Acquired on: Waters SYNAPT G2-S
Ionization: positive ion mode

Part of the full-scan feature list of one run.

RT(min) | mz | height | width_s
11.42 | 149.024 | 4.1e2 | 6
11.42 | 731.579 | 4.1e2 | 38
11.42 | 393.240 | 4.0e2 | 34
11.42 | 177.113 | 2.9e2 | 51
11.42 | 665.383 | 2.9e2 | 14
11.44 | 682.509 | 7.2e2 | 63
11.44 | 841.729 | 4.1e2 | 29
11.44 | 668.618 | 4.1e2 | 55
11.44 | 816.651 | 3.6e2 | 14
11.44 | 694.039 | 3.3e2 | 13
11.46 | 843.675 | 8.2e2 | 22
11.46 | 814.581 | 7.4e2 | 12
11.46 | 834.245 | 6.1e2 | 16
11.46 | 883.713 | 3.6e2 | 18
11.46 | 255.220 | 3.5e2 | 26
11.46 | 799.677 | 3.3e2 | 13
11.46 | 773.567 | 3.1e2 | 9
11.47 | 855.680 | 4.5e2 | 61
11.47 | 388.393 | 4.2e2 | 30
11.47 | 499.320 | 3.6e2 | 20
11.47 | 689.529 | 2.8e2 | 14
11.49 | 672.538 | 4.5e2 | 8
11.49 | 738.578 | 4.5e2 | 13
11.49 | 312.363 | 3.9e2 | 30
11.49 | 720.526 | 3.9e2 | 13
11.49 | 864.798 | 3.1e2 | 28
11.49 | 809.570 | 3.0e2 | 9
11.51 | 189.113 | 2.8e2 | 12
11.51 | 780.706 | 2.8e2 | 56
11.53 | 790.572 | 9.6e2 | 9
11.53 | 817.656 | 8.1e2 | 5
11.53 | 765.561 | 7.3e2 | 8
11.53 | 803.655 | 5.1e2 | 19
11.53 | 430.390 | 4.7e2 | 28
11.53 | 621.456 | 4.2e2 | 9
11.53 | 393.299 | 3.8e2 | 22
11.53 | 510.328 | 3.7e2 | 25
11.53 | 483.344 | 3.7e2 | 21
11.53 | 692.616 | 3.7e2 | 26
11.53 | 923.747 | 3.5e2 | 27
11.53 | 908.704 | 3.2e2 | 13
11.54 | 549.418 | 6.3e2 | 13
11.54 | 726.535 | 5.8e2 | 40
11.54 | 577.446 | 5.6e2 | 21
11.54 | 789.641 | 5.3e2 | 21
11.54 | 821.623 | 4.9e2 | 37
11.54 | 844.687 | 4.8e2 | 56
11.54 | 627.434 | 3.2e2 | 9
11.54 | 830.680 | 3.0e2 | 15
11.54 | 788.630 | 2.8e2 | 12
11.54 | 173.079 | 2.8e2 | 48
11.56 | 895.724 | 5.4e2 | 14
11.56 | 859.705 | 5.0e2 | 35
11.56 | 857.707 | 4.6e2 | 16
11.56 | 867.689 | 4.3e2 | 31
11.56 | 635.487 | 3.4e2 | 11
11.56 | 552.635 | 3.4e2 | 65
11.59 | 570.597 | 2.9e3 | 6
11.59 | 333.334 | 1.6e3 | 160
11.59 | 824.767 | 1.3e3 | 22
11.59 | 764.557 | 1.2e3 | 16
11.59 | 808.737 | 7.3e2 | 14
11.59 | 820.738 | 7.1e2 | 13
11.59 | 794.719 | 6.8e2 | 8
11.59 | 593.422 | 5.8e2 | 12
11.59 | 815.701 | 5.5e2 | 11
11.59 | 827.706 | 5.3e2 | 35
11.59 | 458.274 | 4.6e2 | 6
11.59 | 902.812 | 4.3e2 | 7
11.59 | 621.363 | 4.1e2 | 35
11.59 | 898.735 | 4.1e2 | 7
11.59 | 654.599 | 3.9e2 | 8
11.59 | 283.263 | 3.8e2 | 46
11.59 | 728.604 | 3.6e2 | 29
11.59 | 830.660 | 3.5e2 | 11
11.59 | 871.654 | 3.3e2 | 52
11.59 | 743.520 | 3.3e2 | 10
11.59 | 523.598 | 3.3e2 | 11
11.59 | 783.727 | 3.1e2 | 14
11.59 | 761.602 | 3.0e2 | 39
11.59 | 640.589 | 3.0e2 | 14
11.59 | 814.683 | 2.9e2 | 10
11.59 | 875.790 | 2.8e2 | 24
11.61 | 327.253 | 5.2e3 | 6
11.61 | 764.564 | 6.9e2 | 10
11.61 | 854.662 | 3.2e2 | 10
11.62 | 1035.745 | 3.7e3 | 4
11.62 | 462.393 | 4.0e2 | 6
11.62 | 864.680 | 2.8e2 | 17
11.64 | 816.590 | 7.7e2 | 19
11.64 | 790.578 | 6.2e2 | 13
11.64 | 551.507 | 4.8e2 | 20
11.66 | 782.596 | 7.4e2 | 22
11.66 | 858.705 | 5.2e2 | 22
11.66 | 845.681 | 4.2e2 | 21
11.66 | 734.530 | 3.6e2 | 7
11.66 | 776.545 | 3.5e2 | 8
11.66 | 818.637 | 3.5e2 | 6
11.66 | 866.688 | 3.2e2 | 22
11.67 | 827.637 | 5.8e2 | 31
